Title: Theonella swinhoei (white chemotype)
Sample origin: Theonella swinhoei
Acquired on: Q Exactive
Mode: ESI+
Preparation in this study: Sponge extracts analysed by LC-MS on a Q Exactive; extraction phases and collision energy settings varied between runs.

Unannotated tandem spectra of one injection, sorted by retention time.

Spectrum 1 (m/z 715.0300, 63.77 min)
149.0234 | 11 / 157.1223 | 30 / 175.1329 | 73 / 187.0751 | 9 / 225.0909 | 24 / 227.2003 | 100 / 228.2044 | 7 / 233.1747 | 33 / 251.1062 | 9 / 299.0607 | 11

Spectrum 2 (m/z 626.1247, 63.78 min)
149.0233 | 24 / 157.1222 | 19 / 175.1329 | 39 / 227.2004 | 100 / 233.1748 | 14 / 283.2628 | 4 / 325.2725 | 4

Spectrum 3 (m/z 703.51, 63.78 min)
149.0234 | 6 / 157.1223 | 6 / 175.1329 | 16 / 227.2006 | 5 / 233.1745 | 8 / 312.3257 | 4 / 327.0778 | 83 / 453.2186 | 100 / 579.3597 | 75

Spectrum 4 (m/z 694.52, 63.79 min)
149.0232 | 33 / 157.1223 | 45 / 159.1378 | 13 / 175.1329 | 100 / 176.1363 | 11 / 227.2002 | 14 / 233.1744 | 51 / 291.2162 | 12 / 367.2668 | 9 / 692.6158 | 27

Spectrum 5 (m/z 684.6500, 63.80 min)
149.0233 | 39 / 157.1222 | 21 / 175.1330 | 52 / 233.1745 | 21 / 278.2840 | 52 / 296.2945 | 100 / 297.2978 | 21 / 314.3050 | 32 / 648.6281 | 19 / 666.6398 | 18

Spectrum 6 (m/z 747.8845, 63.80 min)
157.1223 | 22 / 175.1330 | 62 / 184.0734 | 100 / 197.0808 | 15 / 233.1746 | 29 / 285.0092 | 20 / 299.0614 | 25 / 355.0696 | 16 / 359.0281 | 17 / 675.4534 | 17

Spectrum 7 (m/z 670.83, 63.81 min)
227.2004 | 39 / 264.2682 | 35 / 278.2838 | 65 / 282.2790 | 62 / 296.2944 | 100 / 297.2981 | 27 / 300.2897 | 25 / 314.3053 | 54 / 634.6116 | 20 / 652.6248 | 28

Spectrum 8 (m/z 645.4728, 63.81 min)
147.1169 | 19 / 157.1223 | 18 / 175.1330 | 39 / 201.1638 | 14 / 233.1747 | 16 / 291.1147 | 19 / 347.1768 | 52 / 385.2286 | 18 / 441.2917 | 100 / 591.3952 | 28

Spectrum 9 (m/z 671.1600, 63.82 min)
149.0234 | 24 / 227.2004 | 72 / 264.2683 | 37 / 278.2840 | 60 / 282.2788 | 68 / 296.2945 | 100 / 297.2982 | 27 / 314.3055 | 43 / 634.6138 | 23 / 652.6251 | 24

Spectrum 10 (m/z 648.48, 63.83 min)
147.1169 | 25 / 175.1333 | 32 / 260.2369 | 43 / 276.2684 | 67 / 291.1144 | 22 / 347.1769 | 60 / 385.2295 | 20 / 441.2915 | 100 / 442.2953 | 32 / 591.3969 | 26

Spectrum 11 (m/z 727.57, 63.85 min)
157.1224 | 9 / 161.1324 | 5 / 163.1481 | 6 / 175.1332 | 25 / 177.1637 | 5 / 181.0860 | 5 / 197.0809 | 100 / 198.0842 | 11 / 233.1745 | 13 / 237.1119 | 5

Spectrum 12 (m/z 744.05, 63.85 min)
157.1224 | 10 / 175.1330 | 24 / 184.0734 | 22 / 197.0809 | 100 / 198.0843 | 9 / 233.1745 | 12 / 285.0090 | 14 / 299.0614 | 16 / 355.0703 | 10 / 359.0281 | 9

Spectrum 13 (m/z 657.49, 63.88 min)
157.1223 | 39 / 159.1379 | 9 / 175.1329 | 100 / 176.1365 | 8 / 227.2003 | 70 / 228.2034 | 13 / 233.1744 | 39 / 291.2159 | 9 / 309.2271 | 8 / 621.4168 | 9

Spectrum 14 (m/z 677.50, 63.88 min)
149.0231 | 12 / 157.1222 | 43 / 175.1328 | 100 / 176.1362 | 12 / 227.1998 | 10 / 233.1742 | 45 / 278.2838 | 16 / 291.2169 | 9 / 439.1480 | 12 / 565.2902 | 9

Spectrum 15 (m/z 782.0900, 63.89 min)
175.1329 | 79 / 227.2003 | 27 / 233.1746 | 31 / 271.0782 | 38 / 393.2971 | 100 / 413.2658 | 47 / 415.1756 | 31 / 433.1829 | 82 / 434.1857 | 25 / 505.3334 | 22

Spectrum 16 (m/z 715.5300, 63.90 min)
149.0232 | 13 / 157.1224 | 31 / 175.1330 | 77 / 187.0752 | 18 / 225.0907 | 47 / 227.2004 | 100 / 233.1747 | 37 / 237.1276 | 14 / 251.1067 | 16 / 317.1889 | 22

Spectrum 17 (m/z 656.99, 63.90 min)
157.1224 | 43 / 159.1381 | 8 / 175.1329 | 100 / 176.1359 | 11 / 227.2002 | 69 / 228.2036 | 10 / 233.1745 | 42 / 291.2158 | 9 / 309.2271 | 8 / 311.2358 | 7

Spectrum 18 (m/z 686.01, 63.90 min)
149.0233 | 15 / 175.1329 | 16 / 278.2838 | 57 / 279.2629 | 16 / 296.2944 | 100 / 297.2977 | 26 / 314.3048 | 34 / 648.6281 | 15 / 666.6397 | 17 / 667.6433 | 13

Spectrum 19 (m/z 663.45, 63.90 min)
157.1223 | 5 / 175.1329 | 12 / 383.1404 | 8 / 439.2027 | 40 / 440.2064 | 12 / 495.2655 | 100 / 496.2687 | 38 / 497.2722 | 6 / 551.3282 | 18 / 552.3318 | 8

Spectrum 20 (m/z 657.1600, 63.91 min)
149.0234 | 8 / 157.1223 | 42 / 159.1380 | 9 / 175.1329 | 100 / 176.1364 | 10 / 227.2003 | 60 / 228.2037 | 9 / 233.1747 | 43 / 291.2168 | 8 / 309.2273 | 8

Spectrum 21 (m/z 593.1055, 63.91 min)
157.1223 | 7 / 175.1329 | 14 / 239.0947 | 6 / 285.0093 | 19 / 299.0614 | 13 / 309.3261 | 22 / 310.3095 | 100 / 311.3132 | 20 / 327.3365 | 11 / 355.0697 | 11

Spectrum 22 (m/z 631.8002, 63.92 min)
133.0860 | 10 / 149.0234 | 23 / 157.1223 | 38 / 159.1382 | 11 / 175.1330 | 100 / 176.1361 | 10 / 227.2005 | 24 / 228.2040 | 20 / 233.1747 | 40 / 276.2683 | 9

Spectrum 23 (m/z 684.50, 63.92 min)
175.1328 | 17 / 266.2838 | 13 / 278.2839 | 51 / 279.2632 | 14 / 296.2945 | 100 / 297.2979 | 20 / 314.3049 | 35 / 648.6294 | 18 / 666.6396 | 20 / 667.6417 | 11

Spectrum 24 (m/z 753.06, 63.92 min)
157.1222 | 40 / 175.1328 | 100 / 225.0427 | 22 / 227.2003 | 47 / 233.1744 | 49 / 285.0087 | 28 / 299.0611 | 36 / 355.0693 | 19 / 359.0280 | 23 / 639.4910 | 18

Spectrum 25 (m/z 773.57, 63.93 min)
175.1329 | 100 / 184.0733 | 37 / 225.0428 | 14 / 233.1744 | 46 / 285.0097 | 15 / 291.2162 | 12 / 299.0609 | 20 / 359.0284 | 12 / 383.2041 | 13 / 413.2655 | 17

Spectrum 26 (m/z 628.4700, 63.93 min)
149.0233 | 21 / 157.1222 | 11 / 175.1329 | 22 / 227.2004 | 100 / 228.2038 | 17 / 233.1745 | 8

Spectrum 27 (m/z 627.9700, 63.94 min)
149.0233 | 18 / 157.1227 | 12 / 159.1379 | 4 / 175.1329 | 28 / 176.1362 | 4 / 227.2004 | 100 / 228.2039 | 14 / 233.1746 | 11 / 593.5517 | 5

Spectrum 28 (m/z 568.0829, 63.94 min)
133.0859 | 9 / 149.0233 | 13 / 157.1223 | 22 / 175.1329 | 41 / 227.2004 | 100 / 228.2041 | 11 / 233.1746 | 15 / 313.2731 | 32 / 422.8021 | 13 / 425.8276 | 9

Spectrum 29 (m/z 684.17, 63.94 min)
149.0232 | 12 / 175.1329 | 19 / 278.2838 | 56 / 279.2636 | 17 / 296.2943 | 100 / 297.2977 | 20 / 314.3047 | 36 / 496.2686 | 14 / 648.6287 | 19 / 666.6387 | 23

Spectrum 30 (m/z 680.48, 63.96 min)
175.1328 | 6 / 381.1370 | 5 / 439.2026 | 19 / 440.2067 | 6 / 495.2655 | 100 / 496.2686 | 36 / 497.2717 | 6 / 551.3282 | 44 / 552.3314 | 18 / 607.3910 | 10

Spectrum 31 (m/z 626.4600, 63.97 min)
149.0234 | 18 / 157.1222 | 18 / 175.1328 | 39 / 176.1366 | 5 / 227.2004 | 100 / 233.1743 | 15 / 593.5493 | 4

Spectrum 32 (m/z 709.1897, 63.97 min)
157.1223 | 40 / 175.1329 | 100 / 184.0734 | 15 / 227.2004 | 52 / 233.1744 | 49 / 278.2838 | 17 / 296.2942 | 25 / 328.0812 | 18 / 454.2227 | 18 / 455.2251 | 15

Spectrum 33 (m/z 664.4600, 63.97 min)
157.1221 | 5 / 175.1329 | 11 / 383.1400 | 10 / 439.2029 | 41 / 440.2064 | 13 / 495.2655 | 100 / 496.2689 | 42 / 497.2714 | 8 / 551.3285 | 17 / 552.3319 | 8

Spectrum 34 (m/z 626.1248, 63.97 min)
149.0233 | 31 / 157.1223 | 19 / 175.1328 | 47 / 176.1360 | 4 / 227.2003 | 100 / 233.1746 | 21 / 283.2630 | 5

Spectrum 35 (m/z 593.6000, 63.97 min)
175.1328 | 7 / 285.0094 | 11 / 299.0615 | 9 / 309.3262 | 23 / 310.3095 | 100 / 311.3132 | 24 / 327.3366 | 10 / 339.2888 | 4 / 355.0692 | 6

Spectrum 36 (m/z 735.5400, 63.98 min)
157.1224 | 24 / 175.1329 | 65 / 184.0733 | 100 / 227.2004 | 33 / 233.1745 | 27 / 255.2314 | 10 / 299.0615 | 9 / 453.2192 | 10 / 593.3753 | 13 / 719.5111 | 10

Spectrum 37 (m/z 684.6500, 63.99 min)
149.0233 | 18 / 157.1222 | 16 / 175.1328 | 40 / 233.1748 | 19 / 278.2838 | 51 / 296.2944 | 100 / 297.2978 | 21 / 314.3049 | 35 / 648.6296 | 17 / 666.6404 | 19

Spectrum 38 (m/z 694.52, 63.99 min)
149.0234 | 22 / 157.1222 | 39 / 159.1384 | 10 / 175.1328 | 100 / 176.1360 | 10 / 227.2003 | 11 / 233.1744 | 45 / 291.2160 | 10 / 299.0608 | 9 / 309.2260 | 8

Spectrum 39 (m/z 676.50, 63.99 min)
149.0231 | 15 / 157.1222 | 42 / 159.1378 | 9 / 175.1329 | 100 / 176.1366 | 11 / 227.2001 | 11 / 233.1746 | 46 / 495.2131 | 9 / 565.2890 | 12 / 621.3448 | 11

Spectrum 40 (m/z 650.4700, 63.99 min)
147.1168 | 6 / 291.1144 | 6 / 347.1769 | 13 / 348.1799 | 13 / 441.2913 | 13 / 442.2948 | 27 / 443.2983 | 6 / 592.3994 | 9 / 648.4619 | 100 / 650.4682 | 7

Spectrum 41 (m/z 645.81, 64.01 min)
147.1167 | 12 / 189.1638 | 9 / 291.1140 | 17 / 329.1671 | 4 / 347.1767 | 54 / 385.2287 | 19 / 403.2402 | 7 / 441.2914 | 100 / 591.3961 | 31

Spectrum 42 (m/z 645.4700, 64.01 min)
147.1169 | 13 / 189.1636 | 7 / 291.1142 | 16 / 329.1657 | 4 / 347.1767 | 51 / 385.2287 | 18 / 403.2397 | 7 / 423.2085 | 5 / 441.2915 | 100 / 591.3959 | 28

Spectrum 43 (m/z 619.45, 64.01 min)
133.0860 | 10 / 149.0233 | 14 / 157.1221 | 46 / 175.1328 | 100 / 176.1361 | 12 / 227.2001 | 16 / 233.1746 | 35 / 280.2633 | 9 / 291.2165 | 10 / 617.5629 | 10

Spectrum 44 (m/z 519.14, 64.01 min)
130.1591 | 100 / 131.1626 | 6 / 133.0859 | 9 / 149.0448 | 9 / 167.0554 | 11 / 225.0426 | 5 / 299.0614 | 45 / 300.0618 | 11 / 301.0592 | 5 / 344.9761 | 10

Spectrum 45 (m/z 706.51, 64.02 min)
327.0777 | 100 / 328.0811 | 25 / 439.2028 | 23 / 453.2182 | 92 / 454.2211 | 32 / 495.2657 | 80 / 496.2684 | 33 / 551.3278 | 21 / 579.3592 | 54 / 580.3621 | 29

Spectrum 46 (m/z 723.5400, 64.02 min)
157.1222 | 42 / 175.1329 | 100 / 233.1745 | 48 / 327.0779 | 41 / 453.2183 | 63 / 495.2654 | 87 / 496.2684 | 35 / 551.3288 | 34 / 579.3594 | 65 / 705.4998 | 36

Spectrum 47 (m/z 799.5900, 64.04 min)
167.0339 | 100 / 168.0372 | 8 / 175.1330 | 25 / 184.0732 | 12 / 225.0426 | 7 / 233.1744 | 13 / 285.0099 | 8 / 299.0615 | 11 / 355.0702 | 6 / 359.0285 | 7

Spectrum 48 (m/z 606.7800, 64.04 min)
133.0860 | 17 / 157.1223 | 47 / 159.1380 | 9 / 175.1329 | 100 / 176.1362 | 9 / 217.1044 | 8 / 227.2005 | 11 / 233.1746 | 40 / 285.0097 | 12 / 355.0681 | 10

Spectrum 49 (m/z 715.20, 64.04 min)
149.0238 | 10 / 157.1224 | 31 / 175.1330 | 72 / 183.0803 | 10 / 187.0754 | 14 / 225.0909 | 30 / 227.2005 | 100 / 228.2041 | 10 / 233.1747 | 34 / 251.1067 | 16

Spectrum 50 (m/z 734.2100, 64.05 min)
157.1223 | 23 / 175.1329 | 59 / 184.0733 | 100 / 227.2004 | 21 / 233.1745 | 29 / 285.0096 | 7 / 291.2159 | 6 / 299.0613 | 9 / 593.3777 | 8 / 719.5165 | 7

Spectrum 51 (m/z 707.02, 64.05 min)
175.1329 | 25 / 327.0775 | 68 / 439.2030 | 26 / 453.2183 | 61 / 454.2219 | 24 / 495.2655 | 100 / 496.2693 | 41 / 551.3282 | 27 / 579.3596 | 33 / 580.3635 | 19

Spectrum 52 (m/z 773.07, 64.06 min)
175.1329 | 100 / 176.1363 | 11 / 184.0732 | 35 / 225.0428 | 17 / 233.1745 | 49 / 285.0091 | 19 / 291.2164 | 10 / 299.0612 | 26 / 355.0702 | 16 / 359.0280 | 16

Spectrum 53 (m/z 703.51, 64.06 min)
157.1224 | 7 / 175.1329 | 20 / 233.1745 | 9 / 327.0777 | 48 / 439.2028 | 26 / 453.2188 | 53 / 495.2656 | 100 / 551.3286 | 37 / 579.3597 | 38 / 607.3920 | 7

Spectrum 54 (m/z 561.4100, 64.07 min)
117.0913 | 100 / 133.0859 | 9 / 149.0236 | 15 / 157.1223 | 33 / 171.0993 | 19 / 173.0786 | 10 / 175.1329 | 57 / 177.0885 | 8 / 233.1749 | 19 / 413.2658 | 20

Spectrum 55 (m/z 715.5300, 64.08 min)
157.1222 | 28 / 175.1329 | 72 / 183.0800 | 11 / 187.0751 | 17 / 225.0433 | 11 / 225.0909 | 33 / 227.2003 | 100 / 228.2035 | 12 / 233.1745 | 34 / 251.1065 | 17

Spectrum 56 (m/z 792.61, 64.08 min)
175.1328 | 100 / 176.1360 | 12 / 184.0731 | 26 / 225.0423 | 13 / 227.2002 | 14 / 233.1745 | 51 / 285.0093 | 11 / 291.2162 | 13 / 299.0616 | 14 / 563.3745 | 10

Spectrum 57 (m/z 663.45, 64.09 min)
175.1329 | 6 / 383.1402 | 8 / 439.2029 | 39 / 440.2065 | 12 / 495.2656 | 100 / 496.2689 | 37 / 497.2722 | 5 / 551.3284 | 18 / 552.3315 | 8

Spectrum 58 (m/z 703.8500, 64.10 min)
157.1222 | 7 / 175.1328 | 18 / 233.1743 | 7 / 327.0775 | 54 / 439.2029 | 23 / 453.2184 | 57 / 495.2653 | 100 / 551.3283 | 36 / 579.3594 | 42 / 607.3907 | 6

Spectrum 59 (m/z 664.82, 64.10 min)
175.1329 | 11 / 359.0281 | 6 / 383.1407 | 9 / 439.2029 | 42 / 440.2060 | 13 / 495.2655 | 100 / 496.2688 | 40 / 497.2723 | 10 / 551.3285 | 17 / 552.3326 | 7

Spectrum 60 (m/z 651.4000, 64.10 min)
343.0549 | 21 / 347.1767 | 6 / 348.1802 | 12 / 349.1832 | 7 / 442.2948 | 17 / 443.2979 | 17 / 469.1957 | 12 / 593.4026 | 8 / 648.4619 | 18 / 649.4650 | 100

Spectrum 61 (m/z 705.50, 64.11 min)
175.1329 | 29 / 327.0777 | 87 / 439.2028 | 26 / 453.2186 | 80 / 454.2216 | 24 / 495.2654 | 100 / 496.2687 | 34 / 551.3284 | 33 / 579.3597 | 49 / 580.3622 | 22

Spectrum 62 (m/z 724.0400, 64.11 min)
157.1223 | 40 / 175.1329 | 100 / 233.1747 | 44 / 327.0774 | 27 / 453.2183 | 43 / 495.2656 | 81 / 496.2690 | 31 / 551.3284 | 31 / 579.3598 | 44 / 705.5007 | 26

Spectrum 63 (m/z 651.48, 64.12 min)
175.1329 | 8 / 343.0547 | 30 / 347.1762 | 7 / 348.1800 | 13 / 442.2947 | 18 / 443.2979 | 20 / 469.1958 | 16 / 593.4027 | 8 / 648.4609 | 8 / 649.4650 | 100

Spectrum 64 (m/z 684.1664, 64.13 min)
149.0233 | 33 / 157.1222 | 40 / 175.1329 | 100 / 233.1745 | 46 / 285.0090 | 27 / 296.2944 | 41 / 359.0279 | 46 / 496.2689 | 63 / 497.2718 | 33 / 552.3323 | 28

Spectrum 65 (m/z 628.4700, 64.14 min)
175.1328 | 20 / 227.2003 | 100 / 228.2037 | 18 / 233.1744 | 9

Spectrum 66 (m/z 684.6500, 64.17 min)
175.1330 | 26 / 223.0636 | 23 / 225.0428 | 29 / 278.2840 | 52 / 285.0093 | 50 / 296.2946 | 100 / 299.0613 | 33 / 314.3051 | 35 / 355.0697 | 37 / 359.0281 | 75

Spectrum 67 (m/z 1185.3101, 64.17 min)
281.0505 | 15 / 285.0091 | 48 / 299.0613 | 100 / 300.0617 | 21 / 341.0169 | 10 / 344.9756 | 24 / 355.0694 | 33 / 359.0278 | 81 / 360.0281 | 19 / 418.9944 | 10

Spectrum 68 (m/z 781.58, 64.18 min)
175.1329 | 100 / 225.0428 | 26 / 227.2005 | 33 / 233.1745 | 46 / 255.2316 | 16 / 285.0092 | 28 / 299.0613 | 40 / 355.0697 | 24 / 359.0278 | 24 / 393.2977 | 13

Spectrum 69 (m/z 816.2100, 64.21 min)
184.0734 | 62 / 225.0427 | 35 / 239.0947 | 39 / 285.0093 | 94 / 286.0095 | 24 / 299.0614 | 100 / 300.0620 | 30 / 344.9755 | 24 / 355.0696 | 55 / 359.0280 | 42

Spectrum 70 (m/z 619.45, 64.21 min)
133.0860 | 14 / 157.1223 | 44 / 175.1329 | 100 / 227.2000 | 26 / 233.1741 | 37 / 262.2527 | 100 / 263.2567 | 14 / 280.2632 | 19 / 299.0604 | 11 / 617.5633 | 14

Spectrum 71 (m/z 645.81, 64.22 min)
147.1167 | 12 / 175.1332 | 5 / 189.1637 | 7 / 291.1144 | 16 / 347.1766 | 52 / 385.2291 | 18 / 403.2397 | 7 / 441.2913 | 100 / 591.3964 | 30

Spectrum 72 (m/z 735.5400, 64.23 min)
157.1224 | 22 / 175.1329 | 51 / 184.0734 | 100 / 227.2004 | 36 / 233.1745 | 24 / 285.0091 | 14 / 299.0617 | 22 / 355.0695 | 15 / 593.3756 | 14 / 625.4751 | 31

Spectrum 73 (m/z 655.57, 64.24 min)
175.1329 | 72 / 227.2006 | 75 / 278.2841 | 99 / 282.2786 | 66 / 293.2260 | 88 / 296.2945 | 89 / 300.2891 | 59 / 311.2362 | 100 / 314.3055 | 67 / 636.6287 | 75

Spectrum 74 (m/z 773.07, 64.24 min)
175.1329 | 100 / 184.0734 | 33 / 225.0426 | 29 / 233.1746 | 54 / 239.0952 | 17 / 285.0092 | 33 / 299.0615 | 43 / 300.0620 | 15 / 355.0698 | 30 / 359.0280 | 29

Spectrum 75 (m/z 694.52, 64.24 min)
149.0233 | 16 / 157.1223 | 43 / 175.1329 | 100 / 227.2002 | 24 / 233.1745 | 51 / 278.2839 | 26 / 296.2942 | 34 / 314.3051 | 16 / 455.1801 | 19 / 581.3192 | 28

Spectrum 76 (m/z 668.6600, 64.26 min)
225.0426 | 30 / 278.2838 | 32 / 285.0091 | 48 / 296.2944 | 39 / 299.0612 | 30 / 314.3050 | 31 / 355.0693 | 32 / 359.0278 | 100 / 360.0284 | 34 / 361.0258 | 24

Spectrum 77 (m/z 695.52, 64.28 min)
157.1222 | 39 / 175.1329 | 100 / 225.0429 | 19 / 227.2004 | 18 / 233.1745 | 42 / 278.2839 | 29 / 296.2942 | 38 / 299.0622 | 21 / 314.3047 | 23 / 581.3213 | 22

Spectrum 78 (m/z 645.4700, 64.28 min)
147.1167 | 12 / 157.1219 | 9 / 175.1330 | 21 / 189.1637 | 9 / 291.1137 | 18 / 347.1766 | 45 / 385.2286 | 21 / 403.2379 | 7 / 441.2914 | 100 / 591.3956 | 28

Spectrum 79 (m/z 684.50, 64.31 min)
264.2682 | 39 / 278.2839 | 55 / 282.2788 | 77 / 296.2944 | 100 / 297.2980 | 24 / 300.2892 | 28 / 314.3049 | 36 / 648.6287 | 32 / 666.6392 | 34 / 667.6430 | 18

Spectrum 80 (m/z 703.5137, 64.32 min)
157.1223 | 38 / 175.1329 | 100 / 227.2004 | 31 / 233.1746 | 47 / 285.0092 | 23 / 299.0614 | 29 / 327.0777 | 20 / 339.3002 | 20 / 453.2189 | 23 / 495.2654 | 32

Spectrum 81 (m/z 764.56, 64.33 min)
175.1329 | 100 / 184.0733 | 20 / 225.0427 | 31 / 227.2004 | 34 / 233.1744 | 37 / 255.2318 | 26 / 285.0092 | 19 / 299.0613 | 31 / 355.0695 | 18 / 359.0274 | 21

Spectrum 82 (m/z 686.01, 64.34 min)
264.2682 | 55 / 278.2841 | 42 / 282.2789 | 100 / 283.2826 | 28 / 296.2945 | 80 / 297.2982 | 19 / 300.2894 | 41 / 314.3051 | 29 / 648.6277 | 35 / 666.6394 | 29

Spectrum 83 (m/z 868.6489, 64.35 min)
459.2173 | 4 / 533.2546 | 70 / 592.2681 | 44 / 593.2756 | 100

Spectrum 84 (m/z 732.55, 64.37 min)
175.1332 | 66 / 184.0734 | 100 / 199.0754 | 69 / 225.0905 | 40 / 239.1076 | 36 / 241.0859 | 78 / 249.1273 | 49 / 251.1065 | 59 / 267.1377 | 34 / 291.1376 | 36

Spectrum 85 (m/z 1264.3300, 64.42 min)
299.0612 | 20 / 359.0277 | 13 / 533.2542 | 56 / 534.2572 | 30 / 592.2678 | 38 / 593.2742 | 100 / 594.2775 | 54 / 595.2805 | 13 / 871.5726 | 14 / 872.5756 | 14

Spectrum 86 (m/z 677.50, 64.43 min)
223.0634 | 22 / 225.0428 | 50 / 233.1746 | 51 / 257.2256 | 33 / 274.2527 | 28 / 285.0091 | 53 / 299.0613 | 100 / 300.0617 | 23 / 355.0695 | 50 / 359.0276 | 44

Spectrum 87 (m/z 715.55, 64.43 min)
175.1329 | 29 / 187.0755 | 31 / 225.0432 | 36 / 225.0908 | 73 / 227.2004 | 100 / 251.1061 | 34 / 285.0091 | 25 / 296.2947 | 32 / 299.0616 | 35 / 317.1902 | 23

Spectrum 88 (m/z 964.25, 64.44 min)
221.0842 | 14 / 225.0428 | 37 / 239.0948 | 38 / 285.0093 | 41 / 299.0615 | 100 / 300.0620 | 26 / 344.9756 | 21 / 355.0697 | 24 / 359.0281 | 77 / 360.0285 | 23

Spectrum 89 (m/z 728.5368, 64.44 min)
157.1224 | 37 / 167.0555 | 19 / 175.1330 | 100 / 225.0427 | 41 / 233.1746 | 47 / 285.0091 | 34 / 299.0614 | 60 / 355.0699 | 26 / 359.0280 | 29 / 418.9952 | 20

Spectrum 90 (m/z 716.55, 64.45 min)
187.0754 | 41 / 223.0634 | 60 / 225.0428 | 82 / 225.0905 | 84 / 227.2004 | 100 / 251.1065 | 42 / 285.0089 | 44 / 299.0614 | 70 / 355.0695 | 42 / 359.0279 | 39

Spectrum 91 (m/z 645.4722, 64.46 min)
147.1167 | 13 / 157.1224 | 20 / 175.1329 | 44 / 227.2003 | 14 / 233.1745 | 19 / 291.1145 | 18 / 347.1768 | 51 / 385.2289 | 17 / 441.2913 | 100 / 591.3951 | 29

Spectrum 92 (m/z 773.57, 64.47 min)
175.1330 | 100 / 184.0734 | 26 / 223.0633 | 21 / 225.0428 | 44 / 233.1744 | 45 / 285.0092 | 62 / 299.0613 | 72 / 300.0608 | 22 / 355.0695 | 49 / 359.0281 | 49

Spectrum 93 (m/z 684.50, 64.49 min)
175.1332 | 65 / 225.0427 | 45 / 264.2684 | 47 / 281.2467 | 34 / 282.2787 | 82 / 285.0096 | 70 / 296.2946 | 44 / 299.0615 | 58 / 355.0694 | 54 / 359.0282 | 100

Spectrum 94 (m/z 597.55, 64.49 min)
137.1324 | 14 / 239.2368 | 17 / 299.0616 | 30 / 300.0620 | 12 / 313.2735 | 100 / 314.2769 | 24 / 341.3048 | 95 / 342.3083 | 25 / 579.5348 | 72 / 580.5388 | 40

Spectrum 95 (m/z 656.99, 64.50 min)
157.1224 | 28 / 175.1330 | 64 / 225.0428 | 10 / 227.2004 | 100 / 228.2041 | 15 / 233.1746 | 24 / 299.0616 | 9 / 313.2790 | 10 / 341.3050 | 15 / 579.5354 | 20

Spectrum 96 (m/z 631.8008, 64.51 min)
133.0860 | 15 / 149.0234 | 23 / 157.1223 | 43 / 175.1329 | 100 / 227.2004 | 54 / 228.2038 | 40 / 233.1746 | 40 / 262.2529 | 25 / 295.2630 | 21 / 340.3577 | 12

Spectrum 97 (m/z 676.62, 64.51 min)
145.1012 | 38 / 159.1168 | 33 / 173.1325 | 26 / 175.1329 | 28 / 257.2261 | 100 / 258.2295 | 23 / 274.2526 | 93 / 275.2597 | 18 / 292.2630 | 20 / 299.0616 | 25

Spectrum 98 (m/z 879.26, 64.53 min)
167.0554 | 18 / 223.0635 | 21 / 225.0427 | 49 / 285.0092 | 95 / 286.0095 | 23 / 299.0614 | 100 / 300.0618 | 27 / 355.0696 | 56 / 359.0279 | 69 / 360.0284 | 23

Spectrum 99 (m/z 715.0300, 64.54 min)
175.1330 | 31 / 187.0753 | 38 / 225.0432 | 27 / 225.0908 | 100 / 227.1064 | 24 / 227.2003 | 85 / 251.1064 | 44 / 285.0090 | 27 / 299.0617 | 41 / 355.0697 | 27

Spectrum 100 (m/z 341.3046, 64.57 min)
57.0343 | 26 / 57.0707 | 100 / 69.0706 | 32 / 71.0863 | 86 / 81.0705 | 32 / 83.0861 | 29 / 85.1018 | 54 / 95.0861 | 50 / 97.1017 | 27 / 299.0609 | 24

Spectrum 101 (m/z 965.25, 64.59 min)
225.0429 | 37 / 239.0948 | 37 / 285.0092 | 40 / 299.0616 | 100 / 300.0620 | 29 / 301.0592 | 18 / 344.9756 | 23 / 355.0697 | 27 / 359.0281 | 74 / 360.0285 | 27

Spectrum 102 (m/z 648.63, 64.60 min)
157.1223 | 13 / 175.1329 | 24 / 277.2518 | 24 / 294.2787 | 74 / 295.2853 | 16 / 347.1765 | 15 / 354.3725 | 30 / 378.3722 | 29 / 441.2910 | 22 / 648.6279 | 100

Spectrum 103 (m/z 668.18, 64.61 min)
149.0448 | 19 / 167.0555 | 15 / 225.0427 | 27 / 278.2839 | 14 / 285.0093 | 49 / 299.0613 | 36 / 355.0694 | 36 / 359.0280 | 100 / 360.0284 | 36 / 361.0258 | 22

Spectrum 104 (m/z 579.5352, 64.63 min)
57.0343 | 19 / 57.0707 | 50 / 59.0500 | 100 / 71.0863 | 45 / 81.0705 | 25 / 83.0861 | 16 / 85.1018 | 29 / 87.0447 | 18 / 95.0861 | 38 / 117.0913 | 19

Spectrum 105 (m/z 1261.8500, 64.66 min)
285.0089 | 5 / 299.0612 | 9 / 359.0279 | 6 / 533.2543 | 36 / 534.2573 | 13 / 592.2680 | 34 / 593.2747 | 100 / 594.2778 | 34 / 595.2806 | 5

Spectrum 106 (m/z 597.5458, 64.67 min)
57.0707 | 97 / 59.0499 | 33 / 71.0863 | 100 / 81.0705 | 41 / 83.0861 | 31 / 85.1017 | 69 / 95.0860 | 60 / 109.1015 | 35 / 313.2732 | 39 / 341.3044 | 28

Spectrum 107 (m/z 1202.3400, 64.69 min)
281.0506 | 16 / 285.0093 | 43 / 299.0614 | 100 / 300.0616 | 20 / 344.9759 | 22 / 355.0697 | 44 / 356.0703 | 12 / 359.0280 | 90 / 360.0281 | 20 / 415.0362 | 13

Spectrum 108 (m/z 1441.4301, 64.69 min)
299.0613 | 67 / 300.0617 | 14 / 341.0164 | 10 / 344.9751 | 9 / 355.0696 | 75 / 356.0700 | 22 / 357.0679 | 8 / 359.0278 | 100 / 360.0280 | 27 / 361.0254 | 12

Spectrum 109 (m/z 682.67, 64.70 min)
278.2839 | 90 / 285.0094 | 26 / 296.2944 | 100 / 297.2979 | 23 / 314.3049 | 83 / 359.0278 | 33 / 368.3881 | 40 / 646.6492 | 23 / 664.6591 | 47 / 665.6633 | 27

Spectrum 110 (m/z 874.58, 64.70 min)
459.2179 | 5 / 460.2219 | 6 / 533.2544 | 49 / 534.2574 | 55 / 535.2606 | 14 / 592.2678 | 29 / 593.2738 | 100 / 594.2780 | 95 / 595.2809 | 27 / 596.2849 | 6

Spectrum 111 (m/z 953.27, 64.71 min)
225.0427 | 44 / 268.9774 | 16 / 285.0092 | 100 / 286.0094 | 25 / 299.0613 | 95 / 300.0617 | 25 / 355.0696 | 54 / 356.0700 | 19 / 359.0279 | 71 / 360.0282 | 24

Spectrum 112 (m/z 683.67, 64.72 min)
278.2839 | 82 / 285.0094 | 49 / 296.2944 | 100 / 297.2983 | 25 / 299.0613 | 33 / 314.3049 | 82 / 355.0695 | 37 / 359.0281 | 78 / 368.3885 | 37 / 664.6591 | 43

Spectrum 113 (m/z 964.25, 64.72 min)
221.0842 | 15 / 225.0428 | 36 / 239.0947 | 35 / 285.0092 | 44 / 299.0614 | 100 / 300.0618 | 26 / 344.9755 | 23 / 355.0695 | 26 / 359.0280 | 72 / 360.0284 | 24

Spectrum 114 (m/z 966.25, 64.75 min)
225.0429 | 39 / 239.0948 | 38 / 285.0092 | 51 / 299.0616 | 100 / 300.0620 | 39 / 301.0591 | 28 / 355.0696 | 32 / 359.0281 | 79 / 360.0284 | 37 / 361.0260 | 29

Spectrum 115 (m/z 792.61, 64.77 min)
175.1330 | 99 / 223.0633 | 60 / 225.0425 | 100 / 233.1740 | 39 / 285.0088 | 82 / 299.0615 | 98 / 300.0620 | 42 / 355.0696 | 69 / 359.0278 | 70 / 681.5361 | 80

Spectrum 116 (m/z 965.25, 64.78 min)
225.0427 | 37 / 239.0948 | 38 / 285.0092 | 48 / 299.0614 | 100 / 300.0618 | 30 / 301.0588 | 19 / 344.9754 | 24 / 355.0695 | 30 / 359.0280 | 78 / 360.0284 | 29

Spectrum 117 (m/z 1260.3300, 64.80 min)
281.0504 | 14 / 285.0092 | 59 / 299.0613 | 100 / 300.0617 | 23 / 344.9756 | 24 / 355.0695 | 44 / 359.0279 | 80 / 360.0282 | 21 / 533.2544 | 14 / 593.2754 | 35

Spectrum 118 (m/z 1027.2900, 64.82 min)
225.0428 | 40 / 268.9775 | 18 / 285.0093 | 100 / 286.0095 | 26 / 299.0614 | 91 / 300.0619 | 25 / 355.0697 | 53 / 356.0702 | 18 / 359.0279 | 76 / 360.0283 | 24
